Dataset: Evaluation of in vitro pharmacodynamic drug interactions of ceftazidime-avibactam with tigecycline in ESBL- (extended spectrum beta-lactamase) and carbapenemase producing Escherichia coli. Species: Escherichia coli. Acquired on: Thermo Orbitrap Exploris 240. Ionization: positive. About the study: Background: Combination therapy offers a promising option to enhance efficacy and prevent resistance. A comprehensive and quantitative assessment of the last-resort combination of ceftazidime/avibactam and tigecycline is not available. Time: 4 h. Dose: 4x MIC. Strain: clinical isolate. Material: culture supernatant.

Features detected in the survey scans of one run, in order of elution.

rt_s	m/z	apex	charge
102	424.2440	2.7e6	-
102	468.2337	2.5e6	-
102	438.2596	2.2e6	-
102	158.1174	2.0e6	-
102	600.3959	2.0e6	1
102	572.3648	2.0e6	1
102	326.1708	2.0e6	-
102	277.1544	1.9e6	-
102	372.2126	1.9e6	-
102	408.2127	1.7e6	-
102	242.1498	1.6e6	-
102	782.5014	1.6e6	-
102	570.3490	1.6e6	-
102	200.1110	1.5e6	-
102	365.1706	1.4e6	-
102	371.2287	1.3e6	-
102	233.0953	1.2e6	-
102	167.0813	1.2e6	-
102	187.1076	1.2e6	-
102	228.1341	1.2e6	-
102	228.4172	1.0e6	-
102	496.2762	9.9e5	-
102	364.1843	9.8e5	-
102	287.1600	9.2e5	-
102	443.2496	8.7e5	-
102	657.4173	8.2e5	-
102	428.2392	8.1e5	-
102	84.0430	6.9e5	-
102	216.1422	6.0e5	-
103	412.2230	7.0e6	-
103	620.3647	3.9e6	1
103	229.1181	2.6e6	-
103	683.4331	2.3e6	1
103	443.3228	2.3e6	-
103	669.4173	2.2e6	-
103	685.4491	2.0e6	-
103	60.0443	1.8e6	-
103	455.3224	1.8e6	-
103	126.0548	1.7e6	-
103	130.0497	1.3e6	-
103	618.3517	1.2e6	-
103	310.2124	9.7e5	-
103	150.0912	9.4e5	-
103	249.1597	9.0e5	-
103	634.3802	8.0e5	-
104	185.0919	6.5e6	-
104	489.2737	6.1e6	1
104	452.2769	3.0e6	1
104	552.3751	1.7e6	-
104	482.2969	1.3e6	-
104	189.1021	9.4e5	-
104	111.0915	6.9e5	-
104	701.5159	6.3e5	-
104	454.2924	5.5e5	-
104	227.1025	4.6e6	1
104	209.0919	3.1e6	1
104	784.5536	1.8e6	1
104	171.1490	1.4e6	-
104	303.1549	9.0e5	-
104	169.1334	8.0e5	-
104	344.2435	6.6e5	-
104	330.2293	6.5e5	-
104	441.3255	5.5e5	-
104	469.2286	5.3e5	-
105	406.1971	4.4e6	1
105	382.1395	3.9e6	1
105	782.5373	2.1e6	1
105	330.2384	1.9e6	1
105	369.1654	1.4e6	1
105	650.3750	1.2e6	-
105	364.1289	1.1e6	-
105	882.6086	5.8e5	-
106	245.1925	1.3e6	-
106	220.1178	9.0e5	-
106	156.1130	6.5e5	-
106	573.3486	6.5e5	-
107	655.4380	1.2e6	-
107	247.1928	9.8e5	-
107	351.1547	9.1e5	-
107	129.0657	8.8e5	-
108	768.5218	2.2e6	1
108	643.4380	1.4e6	1
108	881.6060	1.3e6	-
108	560.4011	1.2e6	1
108	158.0811	1.1e6	-
108	516.3389	8.3e5	1
108	615.3589	7.6e5	-
109	88.1119	5.1e6	-
109	629.3745	2.1e6	1
109	245.1941	1.2e6	-
109	176.0916	1.2e6	-
109	756.5217	8.3e5	-
109	483.2598	6.1e5	-
109	247.1897	6.0e5	-
110	360.1586	5.5e6	1
110	604.3368	2.1e6	1
110	227.0814	1.8e6	-
110	120.0806	1.6e6	-
110	192.1018	1.0e6	-
110	167.1177	9.2e5	-
110	663.3591	6.2e5	-
110	175.1076	5.4e5	-
111	272.1603	2.4e6	1
111	122.0730	1.6e6	-
111	419.1811	1.5e6	-
111	195.1126	1.4e6	-
111	179.1178	1.3e6	-
112	510.3281	1.9e6	-
112	489.2736	1.7e6	-
112	602.2845	9.2e5	1
112	268.1290	5.9e5	-
112	125.1072	5.9e5	-
113	137.1072	2.7e6	-
113	101.1072	1.8e6	-
113	149.1072	1.4e6	-
113	474.2789	9.4e5	-
113	378.1484	7.9e5	-
113	352.1323	6.7e5	-
113	267.1702	5.7e5	-
113	541.4063	5.5e5	-
113	464.2923	5.3e5	-
114	195.0763	1.6e6	-
114	120.0806	1.4e6	-
115	323.1387	1.7e6	1
115	400.2551	9.6e5	-
115	212.1029	9.2e5	-
115	631.4381	5.8e5	-
116	320.1238	5.6e6	1
116	105.0697	4.5e6	1
116	340.1864	4.2e6	1
116	122.0962	3.7e6	-
116	473.2754	2.8e6	-
116	463.2887	2.2e6	-
116	302.1133	2.2e6	1
116	479.2627	1.0e6	1
116	691.4494	7.5e5	1
116	564.3020	7.4e5	-
116	423.2600	7.2e5	-
116	434.2394	6.5e5	-
116	262.0972	6.3e5	-
116	200.1472	5.5e5	-
116	245.1494	4.6e6	1
116	227.1025	3.5e6	1
116	459.2598	1.3e6	1
116	487.3121	1.1e6	1
116	582.3123	1.1e6	1
116	378.2383	1.1e6	1
116	590.3293	1.0e6	-
116	251.1431	9.1e5	-
116	507.2420	9.1e5	1
116	245.1792	8.0e5	-
117	511.3315	6.5e5	-
117	496.3125	6.5e5	-
117	403.1498	5.8e5	-
117	667.4012	5.6e5	-
118	584.3646	4.5e6	1
118	360.2125	2.1e6	-
118	175.0864	9.1e5	-
118	470.2968	8.9e5	-
118	681.4169	8.3e5	1
118	305.1704	8.1e5	-
118	519.2442	6.7e5	-
118	503.2165	6.3e5	-
118	558.3489	5.8e5	-
119	471.2445	2.4e6	-
119	120.0806	1.9e6	-
119	201.1596	9.1e5	-
119	473.2965	9.0e5	-
119	429.2339	5.3e5	-
120	231.1621	7.0e5	-
121	395.2366	7.9e5	-
121	87.0996	6.9e5	-
121	346.1428	6.7e5	-
121	226.1184	6.5e5	-
121	409.2441	5.5e5	-
121	324.2025	5.4e5	-
122	659.4693	4.8e6	1
122	671.4693	4.8e6	1
122	440.1811	1.9e6	1
122	344.2390	1.6e6	-
122	273.1266	1.3e6	-
122	683.4327	1.3e6	1
122	371.2071	8.0e5	-
122	339.1660	6.9e5	-
122	367.2392	6.3e5	-
123	344.2648	2.1e6	-
123	298.1757	1.0e6	-
123	314.1708	9.8e5	-
123	97.0759	9.3e5	-
123	390.1768	5.8e5	-
123	321.1111	5.5e5	-
124	345.2513	2.5e6	-
124	622.4163	1.5e6	-
124	326.2434	9.8e5	-
124	608.4007	6.6e5	-
125	588.4321	4.9e6	1
125	117.0738	1.9e6	1
125	719.4689	1.6e6	1
125	323.1387	1.4e6	-
125	76.3894	8.8e5	-
125	675.4638	6.9e5	1
125	606.3863	6.1e5	-
125	585.4326	5.8e5	-
125	86.0641	5.7e5	-
126	594.3965	6.2e6	1
126	574.4170	3.8e6	1
126	366.2358	3.7e6	-
126	709.4822	3.4e6	1
126	382.2099	2.9e6	1
126	293.1129	2.6e6	1
126	86.0948	2.4e6	-
126	679.4375	7.9e5	1
126	725.4559	6.8e5	-
127	165.1021	1.6e6	-
127	708.4701	6.5e5	-
127	352.1321	5.9e5	-
128	213.1596	6.8e6	1
128	185.1647	3.0e6	1
128	212.1028	1.0e6	-
129	70.0650	3.5e6	-
129	342.2230	1.3e6	-
129	170.0810	1.0e6	-
129	219.1338	6.3e5	-
129	707.4666	1.3e6	-
129	269.1857	8.9e5	-
129	714.4273	7.1e5	-
130	343.2357	2.1e6	-
130	419.1809	1.8e6	1
130	183.1490	1.7e6	-
130	364.2204	1.4e6	-
130	130.0861	8.0e5	-
130	337.1949	7.0e5	-
130	233.1769	5.4e5	-
131	392.1813	3.2e6	1
131	380.1943	9.7e5	-
131	369.2130	8.0e5	-
131	705.4511	6.9e5	1
131	85.5602	5.5e5	-
132	211.1440	2.7e6	1
132	102.1024	1.5e6	-
132	712.4113	1.2e6	1
132	123.0915	1.0e6	-
132	277.1218	1.0e6	-
132	673.4481	5.9e5	-
133	342.2494	2.1e6	1
133	456.2337	1.5e6	-
133	570.3854	1.3e6	1
134	669.4535	3.8e6	1
134	657.4535	3.7e6	1
134	120.0807	3.6e6	1
134	70.0639	2.3e6	-
134	280.1671	6.1e5	-
134	203.1388	5.8e5	-
134	647.3754	5.5e5	1
135	289.1543	4.5e6	1
135	649.3432	2.3e6	1
135	408.2490	2.1e6	1
135	592.3810	1.3e6	1
135	780.5212	7.5e5	1
136	306.1444	1.6e6	-
136	215.1025	9.3e5	-
136	545.3733	6.5e5	-
136	171.0762	6.0e5	-
136	303.1700	5.9e5	-
137	271.1650	1.1e6	-
137	219.0795	8.1e5	-
137	224.0916	6.7e5	-
137	468.2335	5.7e5	-
138	601.3434	2.0e6	1
138	135.0915	9.7e5	-
138	289.1391	8.2e5	-
139	90.0548	1.9e6	-
139	482.2967	1.4e6	1
139	410.1706	1.2e6	1
139	768.5218	1.2e6	1
139	251.1411	1.2e6	-
139	403.1530	7.1e5	-
139	353.1704	5.8e5	-
140	514.3229	2.2e6	-
140	300.1550	1.8e6	1
140	229.1471	6.2e5	-
140	374.1707	6.0e5	-
141	377.1452	1.2e6	-
141	337.2230	8.4e5	-
141	449.2729	7.5e5	-
141	539.2856	7.1e5	-
141	429.2975	5.6e5	-
142	139.0500	3.1e6	-
142	99.0915	2.9e6	-
142	245.1757	1.7e6	-
142	331.1496	5.4e5	-
143	277.1179	2.7e6	1
143	378.2383	1.1e6	1
143	74.0963	8.9e5	-
143	87.0996	8.0e5	-
144	268.1037	2.2e6	-
144	754.5060	1.8e6	1
144	698.3953	1.1e6	1
144	303.1912	1.1e6	-
144	599.3276	9.9e5	1
144	671.4696	8.0e5	-
144	553.2287	7.6e5	-
144	677.4341	6.8e5	-
144	355.1762	6.2e5	-
144	515.3265	6.1e5	-
145	288.0975	1.4e6	-
145	245.2364	9.0e5	-
145	228.4186	7.2e5	-
146	245.1922	3.1e6	-
146	550.2864	2.1e6	1
146	306.1081	2.0e6	-
146	544.3335	1.1e6	-
146	245.1988	9.6e5	-
146	618.3487	7.1e5	1
146	659.4325	6.7e5	-
146	604.3334	6.0e5	-
147	376.2228	3.3e6	-
147	374.2283	1.1e6	-
147	187.1439	6.6e5	-
148	246.1830	4.0e6	-
148	572.4011	2.9e6	1
148	199.1804	2.4e6	1
148	537.3753	1.4e6	1
148	489.3642	1.2e6	1
148	621.3231	9.6e5	1
148	120.0796	9.6e5	-
148	323.1388	8.9e5	1
148	525.3753	8.3e5	-
148	521.2966	8.1e5	-
148	576.3959	7.8e5	-
148	505.2288	7.0e5	-
148	397.2442	6.4e5	-
149	560.4011	1.9e6	1
149	657.3960	1.8e6	1
149	305.1492	1.4e6	-
149	358.2083	1.4e6	-
149	251.1429	1.2e6	-
149	61.2969	1.1e6	-
149	590.3541	8.2e5	-
149	426.3073	7.3e5	-
149	511.3593	7.0e5	-
150	245.1774	3.4e6	-
150	245.1965	1.9e6	-
150	245.2392	1.1e6	-
150	209.1283	9.7e5	-
150	327.1910	7.2e5	-
150	562.3804	7.2e5	-
151	118.1225	1.6e6	-
151	245.2015	8.2e5	-
151	377.2262	8.0e5	-
151	153.1021	7.3e5	-
151	445.3017	6.5e5	1
152	89.0418	9.2e5	-
152	851.5585	6.7e5	1
153	132.1018	5.5e6	-
153	392.1926	2.0e6	1
153	657.4547	1.9e6	1
153	558.3857	1.7e6	1
153	574.4170	1.3e6	1
153	477.2467	9.1e5	-
153	877.5737	5.6e5	1
153	229.1604	5.4e5	-
153	439.2713	5.3e5	-
153	566.3655	1.1e6	-
154	268.1290	3.7e6	1
154	461.2730	1.6e6	1
154	580.3817	9.9e5	-
154	229.1487	9.8e5	-
154	435.2578	6.7e5	-
155	740.4905	2.3e6	1
155	94.0650	1.1e6	-
155	351.1911	5.7e5	-
156	287.1599	1.7e6	1
157	70.0650	3.5e6	1
157	227.1389	3.0e6	1
157	199.1439	2.7e6	-
157	715.4225	1.4e6	1
157	306.1081	1.4e6	-
157	328.2125	1.3e6	-
157	468.2447	1.2e6	1
157	258.1444	8.2e5	-
158	132.1017	5.0e6	-
158	245.1792	2.5e6	-
158	120.0806	1.3e6	-
158	366.1786	1.0e6	-
158	186.1023	8.5e5	-
158	557.3731	7.3e5	-
158	259.1109	6.7e5	-
158	613.3431	6.3e5	-
159	251.1411	1.8e6	-
159	251.1568	1.5e6	-
159	385.2806	7.9e5	-
160	766.5058	3.3e6	1
160	252.1474	3.2e6	1
160	578.3654	2.9e6	1
160	641.4223	8.1e5	1
161	293.1129	2.8e6	-
161	498.3281	8.6e5	1
161	570.3488	6.2e5	-
161	627.3700	5.9e5	-
